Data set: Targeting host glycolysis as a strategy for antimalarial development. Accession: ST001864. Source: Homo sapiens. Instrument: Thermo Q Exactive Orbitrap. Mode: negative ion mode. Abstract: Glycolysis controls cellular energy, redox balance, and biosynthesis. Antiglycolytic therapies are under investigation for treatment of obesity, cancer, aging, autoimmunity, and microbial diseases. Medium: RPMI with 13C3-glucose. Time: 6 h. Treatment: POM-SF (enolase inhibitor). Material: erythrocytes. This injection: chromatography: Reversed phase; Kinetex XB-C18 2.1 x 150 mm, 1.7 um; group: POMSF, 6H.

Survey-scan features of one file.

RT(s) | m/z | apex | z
145 | 91.028 | 8.4e4 | -
145 | 97.028 | 9.6e3 | -
145 | 219.098 | 6.8e3 | -
146 | 60.016 | 1.2e6 | 1
146 | 68.012 | 1.2e6 | -
146 | 207.951 | 8.7e3 | -
147 | 144.040 | 8.0e3 | -
149 | 83.023 | 1.1e6 | -
149 | 85.003 | 8.5e5 | -
149 | 98.023 | 7.2e5 | -
149 | 60.018 | 2.6e4 | -
149 | 94.039 | 9.0e3 | -
149 | 73.039 | 7.8e3 | -
149 | 285.083 | 7.7e3 | -
149 | 173.117 | 7.5e3 | -
150 | 234.963 | 6.9e3 | -
152 | 60.015 | 1.7e6 | -
152 | 83.023 | 1.3e6 | -
152 | 113.034 | 3.0e5 | -
152 | 74.023 | 2.5e5 | -
152 | 108.019 | 1.5e5 | -
152 | 91.028 | 1.1e5 | -
152 | 237.972 | 1.2e4 | -
152 | 190.985 | 1.2e4 | -
152 | 109.998 | 1.0e4 | -
152 | 162.066 | 9.7e3 | -
152 | 118.049 | 8.2e3 | -
152 | 209.056 | 6.6e3 | -
152 | 68.012 | 1.5e6 | -
152 | 75.007 | 7.8e5 | -
152 | 112.984 | 5.3e5 | -
152 | 65.997 | 2.9e5 | -
152 | 92.024 | 2.5e5 | -
152 | 136.050 | 9.2e4 | -
152 | 318.974 | 1.1e4 | -
152 | 124.998 | 1.0e4 | -
153 | 167.056 | 8.8e3 | -
153 | 123.044 | 7.4e3 | -
153 | 172.097 | 7.0e3 | -
153 | 106.979 | 6.7e3 | -
154 | 162.099 | 7.6e3 | -
154 | 428.873 | 7.1e3 | -
155 | 83.023 | 1.1e6 | -
155 | 75.026 | 9.2e3 | -
155 | 118.931 | 7.1e3 | -
156 | 152.001 | 8.8e3 | -
156 | 143.020 | 7.5e3 | -
156 | 165.029 | 6.6e3 | -
156 | 60.016 | 1.5e6 | -
156 | 185.081 | 9.5e3 | -
156 | 187.071 | 8.1e3 | -
156 | 83.021 | 7.9e3 | -
156 | 250.144 | 7.9e3 | -
157 | 68.012 | 1.4e6 | -
157 | 168.998 | 7.0e3 | -
158 | 83.023 | 1.1e6 | -
158 | 85.003 | 7.7e5 | -
158 | 152.045 | 5.8e4 | -
158 | 285.083 | 7.9e3 | -
158 | 168.029 | 7.4e3 | -
158 | 80.000 | 7.4e3 | -
158 | 61.988 | 7.1e3 | -
158 | 130.094 | 6.7e3 | -
159 | 89.023 | 5.2e5 | -
159 | 125.927 | 7.0e3 | -
159 | 164.034 | 6.8e3 | -
159 | 125.023 | 6.6e3 | -
160 | 60.015 | 1.6e6 | 1
160 | 88.047 | 7.3e3 | -
160 | 183.040 | 6.9e3 | -
160 | 97.028 | 7.6e3 | -
161 | 60.018 | 2.4e4 | -
162 | 109.998 | 7.4e3 | -
164 | 159.065 | 7.2e3 | -
165 | 68.012 | 1.5e6 | -
165 | 83.023 | 1.3e6 | -
165 | 98.023 | 7.3e5 | -
165 | 226.986 | 3.5e5 | -
165 | 92.024 | 2.6e5 | -
165 | 74.023 | 2.5e5 | -
165 | 136.050 | 9.7e4 | -
165 | 227.985 | 5.1e4 | -
165 | 228.983 | 3.4e4 | -
165 | 118.925 | 2.2e4 | -
165 | 197.092 | 7.5e3 | -
165 | 141.054 | 7.2e3 | -
165 | 172.097 | 7.2e3 | -
165 | 151.013 | 6.9e3 | -
165 | 157.930 | 6.8e3 | -
165 | 165.029 | 6.6e3 | -
166 | 60.016 | 1.3e6 | -
166 | 112.984 | 5.6e5 | -
166 | 72.991 | 4.5e5 | -
166 | 65.997 | 3.0e5 | -
166 | 235.961 | 7.5e3 | -
166 | 129.065 | 7.3e3 | -
166 | 287.008 | 7.3e3 | -
166 | 190.985 | 7.0e3 | -
166 | 275.966 | 6.8e3 | -
167 | 142.013 | 7.7e3 | -
